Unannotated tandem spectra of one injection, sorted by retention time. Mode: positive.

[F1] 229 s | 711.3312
strong (>30%): 711.3333
medium (5-30%): 600.0365 59.0628 59.0775
weak (<5%): 135.0599 59.0661

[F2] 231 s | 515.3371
strong (>30%): 515.3337
medium (5-30%): 455.2585 374.9452 334.9298 59.0641 350.9572 413.0088 348.9636 434.9488 374.9929 346.9010 392.9561 472.9513 454.9379 453.0164 412.9338 408.9334
weak (<5%): 454.9785 350.9754 195.0350 394.9283 388.9742 348.9227 302.9436 217.0269 454.9996 394.9465 392.9129

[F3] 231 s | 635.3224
strong (>30%): 635.3151
medium (5-30%): 467.1301 579.2614 163.1116 575.3107 514.9058 579.2798 523.2094 495.3566 486.9867 450.8996 400.9969 523.1908 219.1769
weak (<5%): 468.9269 424.9379 239.0023

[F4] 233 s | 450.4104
strong (>30%): 433.1544 347.3192 341.0461 433.3829
medium (5-30%): 281.0562 59.0621 60.0658 195.0361 415.3747 151.0965 347.3020 390.2435 266.9941 133.0858 433.1275
weak (<5%): 390.2560 377.0896 57.0692 81.0817 207.0402 149.0472 114.0889 329.3172

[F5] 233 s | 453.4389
strong (>30%): 259.0643 453.4389 59.0632 436.3588
medium (5-30%): 393.1653 217.0148 393.2421 348.9968 239.1557 418.3311 239.1405
weak (<5%): 411.3018 89.0629 344.0643 335.0507

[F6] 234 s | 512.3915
strong (>30%): 512.3978 177.0894
medium (5-30%): 327.1913 495.3875 133.0641
weak (<5%): 327.1689 451.9556 379.3471 133.0805 95.0815 149.1049 311.2860 283.1787

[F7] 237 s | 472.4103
strong (>30%): 472.4102 59.0621
medium (5-30%): 59.0708 413.2558 195.0343 195.1249 437.3864 412.2967
weak (<5%): 149.0228

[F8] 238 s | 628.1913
strong (>30%): 371.0999 355.0688 628.1900
medium (5-30%): 445.1178 223.0627 281.0503 341.0156 266.9978 429.0861 297.0813 593.1537 285.0076
weak (<5%): 207.0314 611.1630 299.0612 359.0255 241.0735 225.0423 268.9787 73.0487 389.1107

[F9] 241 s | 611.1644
strong (>30%): 371.0964 355.0737 356.0708 444.9810
medium (5-30%): 444.8858 281.0512 364.8144 548.9254 478.9645 426.8253 550.9592 523.0319 464.9852 460.9192 429.0807 207.0322 611.1608 380.8789 504.8707 223.0604 442.8876 382.8914
weak (<5%): 548.9535 382.8099 338.8458 266.9975 128.9546

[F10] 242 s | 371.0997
strong (>30%): 195.0340 355.0724 329.0124 116.9692 59.0629
medium (5-30%): 266.9872 293.0002 129.0581 281.0489 267.0040 310.9785 268.9868 264.9376 118.9836 371.0951 162.9258 311.0171 73.0477 152.9895
weak (<5%): 285.0163 232.9836

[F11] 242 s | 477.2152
strong (>30%): 435.1657 477.2113 229.0031
medium (5-30%): 165.0310 379.1012 183.0402 417.1934 147.0181 326.9639 417.1539 365.1758 361.1215
weak (<5%): 195.0363 117.0159 416.9767 331.0841

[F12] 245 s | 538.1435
strong (>30%): 281.0481 223.0625 207.0307 299.0619
medium (5-30%): 297.0799 538.1442 225.0394 521.1177 265.0188 282.0436
weak (<5%): 209.0112 503.1113 521.1445 227.0177 190.9991 283.0630 521.0913

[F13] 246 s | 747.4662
strong (>30%): 618.3069 506.1874 562.2438 747.4588 730.4406 674.3761
medium (5-30%): 219.1766 184.0729 163.1107 456.2159 276.0973
weak (<5%): 195.0360 294.1076 400.1502

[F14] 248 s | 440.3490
strong (>30%): 303.2896
medium (5-30%): 107.0688 423.3288 303.2674 257.9638 206.9742
weak (<5%): 89.0652 198.9911 423.3448 338.9754

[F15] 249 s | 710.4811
strong (>30%): 710.4804 537.0101
medium (5-30%): 599.0233 59.0636 135.0679 197.0751
weak (<5%): 615.0703

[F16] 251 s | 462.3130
strong (>30%): 429.0861 445.1163 462.3113 341.0116 324.9833
medium (5-30%): 445.1413 59.0626 269.9619 147.0628 341.0323 209.1127 427.3608 445.3087 417.9499 268.1392 225.0420 341.9509 445.3757 143.0695 359.0352 357.9397 339.9795 271.0090 268.1935
weak (<5%): 135.0797 73.0452 427.1957 401.9967

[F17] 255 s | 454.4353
strong (>30%): 413.2647 454.4418
medium (5-30%): 59.0646 149.0214 419.3036 260.0775 437.3527
weak (<5%): 71.0875 195.0391 339.2981 437.4044 352.1704 149.0352

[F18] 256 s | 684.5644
strong (>30%): 602.4112 667.3438 543.3406 667.5317 521.3007
medium (5-30%): 429.0882 624.3842 412.1733 667.4510 341.0234 547.2582 643.2651 667.3750 533.2683 543.3655 119.0858 341.0037 521.3286 624.3132 355.0617 221.0873 237.1620 649.4573
weak (<5%): 133.0885 580.1858 195.0323 89.0592 441.1936

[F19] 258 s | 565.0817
strong (>30%): 371.0538 195.0373
medium (5-30%): 329.0061 565.0734 310.9989
weak (<5%): 268.9498 116.9679

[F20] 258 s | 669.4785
strong (>30%): 669.4789
medium (5-30%): 219.1738 59.0620 609.3160 609.0704 573.8081
weak (<5%): 475.3384

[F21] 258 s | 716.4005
strong (>30%): 699.3701 565.2996 716.3943
medium (5-30%): 119.0848 431.2228 563.2946
weak (<5%): 285.1711 699.5345 656.2031 253.1686 171.0451 233.1000 271.1392

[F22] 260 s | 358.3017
strong (>30%): 341.0926
medium (5-30%): 358.3051 256.9631 196.9174
weak (<5%): 152.0616 178.9777 274.9699 165.0716 229.0398 265.0611 316.9766 323.2919 228.0965 247.0553

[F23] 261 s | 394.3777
strong (>30%): 59.0625 377.3298 195.1229 232.9813 293.0026
medium (5-30%): 149.0244 311.0176 195.0338 250.9925 359.2980 313.1076 169.0391 133.0848
weak (<5%): 123.1132 151.0977 146.0865 333.9899 89.0639

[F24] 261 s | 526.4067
strong (>30%): 526.4136 177.0903 327.1884
medium (5-30%): 133.0662
weak (<5%): 89.0597 509.1845 405.9513 133.0851 509.3788 453.1251 491.4294 508.3910 177.1197

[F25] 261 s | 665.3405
strong (>30%): 665.3465
medium (5-30%): 237.1643 133.0657 119.0861 441.1909 545.2779 605.0746 531.2642 129.0611 545.2464 307.1094
weak (<5%): 279.1282 429.1899 235.1524 621.2653 559.1860 543.2568 457.0254 411.0471 411.1788 279.1122 207.1143 195.0322 115.0535

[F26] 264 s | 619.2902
strong (>30%): 619.2901
medium (5-30%): 589.2795 575.2427
weak (<5%): 533.2262 514.9773 452.9541 575.1920 559.2347 117.0080 563.2168 600.9181 575.2805 557.2507 471.0236 455.0320 392.9178 217.0178 559.2164 305.0954 496.9608 253.0878 563.1163 561.2557 513.2429 498.9181 473.2776 195.0362 434.8848

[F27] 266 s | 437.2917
strong (>30%): 377.2704 256.9640
medium (5-30%): 395.2808 437.2889 59.0628 316.9783 334.9927 268.8904 274.9760 312.9420 128.9539
weak (<5%): 292.9827 420.3106 272.9723 394.9819 328.2360 377.0224 332.9177 314.9257

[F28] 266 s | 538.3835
strong (>30%): 223.0630 281.0505 521.1155 207.0319
medium (5-30%): 299.0610 225.0426 297.0810 503.1027 538.3832
weak (<5%): 397.3655 209.0107 415.0336 265.0187

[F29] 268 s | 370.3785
strong (>30%): 59.0632 370.3733
medium (5-30%): 353.3431 312.3304 325.3333
weak (<5%): 312.3150 353.3004 85.1039 353.2565 325.3192 265.9928

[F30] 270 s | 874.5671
strong (>30%): 689.6371 874.5645
medium (5-30%): 575.5029 813.5414 770.2717
weak (<5%): 237.0822 812.4991 752.2586 59.0653

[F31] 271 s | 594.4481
strong (>30%): 594.4505 184.0732
medium (5-30%): 256.9641 487.0627 552.2831 195.0337 274.9757
weak (<5%): 576.4395 534.2714 534.3008 534.2552 505.0517 257.0999 400.3516 124.9988 576.3388 400.2641 534.4128 457.0160 487.0443 552.3201 474.2538 196.9171 436.3099

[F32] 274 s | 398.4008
strong (>30%): 338.3420
medium (5-30%): 59.0627 339.3476 321.3178 398.4011 303.3027
weak (<5%): 60.0644 135.1162 254.2514

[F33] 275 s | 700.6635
strong (>30%): 361.3264 362.3299 360.3237 363.3333
medium (5-30%): 659.2826 184.0790 363.0820 534.3051 344.3549
weak (<5%): 251.0469 700.6558

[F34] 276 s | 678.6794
strong (>30%): 339.3443 340.3476 678.6832 338.3411 341.3511
medium (5-30%): 341.0928 323.3219 322.3189 304.3078
weak (<5%): 321.3130 305.3125 303.3049 324.3262

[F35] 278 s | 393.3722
strong (>30%): 393.3760 109.1010 149.0232
medium (5-30%): 67.0556 333.1215 150.0241 376.2542 151.0270 123.1203 95.0908 272.9422 181.1120
weak (<5%): 256.0501 195.0323 217.0179 167.0369 81.0721 305.0110 271.9452 376.2717 375.3619 239.1385 199.1286 65.0419 128.9538 111.0851 376.2381 244.9294

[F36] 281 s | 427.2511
strong (>30%): 427.2509
medium (5-30%): 178.9992 194.9964 247.0615 164.9831 180.9853 210.9857 261.0794
weak (<5%): 265.0705 263.0551 281.0736 345.1397 329.1418 364.9157 260.9099 121.0182 147.1142 228.9949 197.0070 178.9606 263.0675

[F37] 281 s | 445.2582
strong (>30%): 427.2486
medium (5-30%): 164.9861 178.9980 341.0147 195.0362 445.2628 247.0717 384.9684
weak (<5%): 340.9834 296.9967 314.9926 194.9943 338.9186 254.9467 247.0596

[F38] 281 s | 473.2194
strong (>30%): 417.1577 473.2202
medium (5-30%): 147.0204 361.0949 305.0329 229.0015 165.0307
weak (<5%): 147.1165 210.9918 159.0193 335.1761

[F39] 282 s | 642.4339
strong (>30%): 625.4058 642.4333 505.3525
medium (5-30%): 385.2924 487.3387 119.0850 239.2383
weak (<5%): 105.0687 367.2797 357.2579 505.3057 625.3004 129.0557 389.0692 369.2271 111.0426

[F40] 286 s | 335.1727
strong (>30%): 283.1497 195.0372 256.1768 213.1643
medium (5-30%): 281.1439 271.2232 225.0669

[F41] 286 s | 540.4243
strong (>30%): 177.0927 327.1836 283.0477 223.0671 523.1223 505.1111
medium (5-30%): 282.0542 225.0690 281.0469 327.2001 133.0673 420.3352 372.9696 299.0498 523.0885 491.0519 207.0336 355.0820 149.0470 301.0532 224.0612
weak (<5%): 165.0941 523.1380 417.0316

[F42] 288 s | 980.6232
strong (>30%): 643.2863 950.4316 695.4984 920.4566 980.6227 621.3101
medium (5-30%): 505.1967 918.4525 638.3336 503.2004 951.4274 833.4190 696.4977
weak (<5%): 639.3364 881.5141 504.2035 623.3345 950.9634 565.2419 509.1975 504.1782 683.2253 385.2809 950.9357 622.2962 505.1668

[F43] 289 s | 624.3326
strong (>30%): 512.1913 568.2510 511.1872 456.1305
medium (5-30%): 567.2524 510.1904 455.1290 224.0527 336.1806 337.1847 436.1615 223.0547 454.1217 279.1168 280.1176 273.2101 281.1222 272.2099 225.0557 435.1564 378.0966 271.2072 453.1246 566.2487 338.1721 282.1187 298.1279 338.1906

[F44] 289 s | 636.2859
strong (>30%): 621.3030 337.1463
medium (5-30%): 619.2840 565.2509 509.1772 509.1931

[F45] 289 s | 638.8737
strong (>30%): 621.3040 509.1812 565.2431 622.3137 453.1201
medium (5-30%): 335.1765 279.1145 223.0521 271.2060 510.1836 397.0591 566.2475 215.1436
weak (<5%): 622.9387 433.1525 297.1254 619.3127 241.0625 243.1746 241.1952 213.1638 159.0809 205.0414 623.3205

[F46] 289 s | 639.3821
strong (>30%): 622.3086 566.2472 510.1855
medium (5-30%): 509.1827 621.3075 565.2451 454.1247 336.1805 453.1211 335.1771 279.1148 223.0523 280.1184 272.2096 271.2061 623.9442
weak (<5%): 224.0556 620.3188 624.1381 623.3575 215.1440 623.7300 398.0629 216.1469 624.3238

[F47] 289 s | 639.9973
strong (>30%): 622.3089 510.1862
medium (5-30%): 566.2484 623.3143 509.1820 454.1241 223.0525 336.1791 453.1206
weak (<5%): 279.1144 280.1172 565.2445 511.1888 567.2504 335.1767 272.2085 224.0554 271.2052

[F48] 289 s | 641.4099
strong (>30%): 624.3160
medium (5-30%): 512.1912 568.2537 511.1885 623.3139 567.2519
weak (<5%): 455.1286 456.1288 510.1841

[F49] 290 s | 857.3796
strong (>30%): 237.0827 857.3765
medium (5-30%): 195.0360
weak (<5%): 737.2218 759.4201 801.4130

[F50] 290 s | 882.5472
strong (>30%): 697.5063
medium (5-30%): 696.4998 695.4971

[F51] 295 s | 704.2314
strong (>30%): 357.0674 373.0970 355.0693 431.0839 447.1163 371.0992 356.0682 372.0999 644.2935 669.1678 429.0888 343.0130 445.1194 341.0173 223.0633 446.1189
medium (5-30%): 430.0883 281.0511 342.0166 299.0786 297.0815 283.0494 225.0592 266.9993 282.0486 643.2972 268.9926 687.1816

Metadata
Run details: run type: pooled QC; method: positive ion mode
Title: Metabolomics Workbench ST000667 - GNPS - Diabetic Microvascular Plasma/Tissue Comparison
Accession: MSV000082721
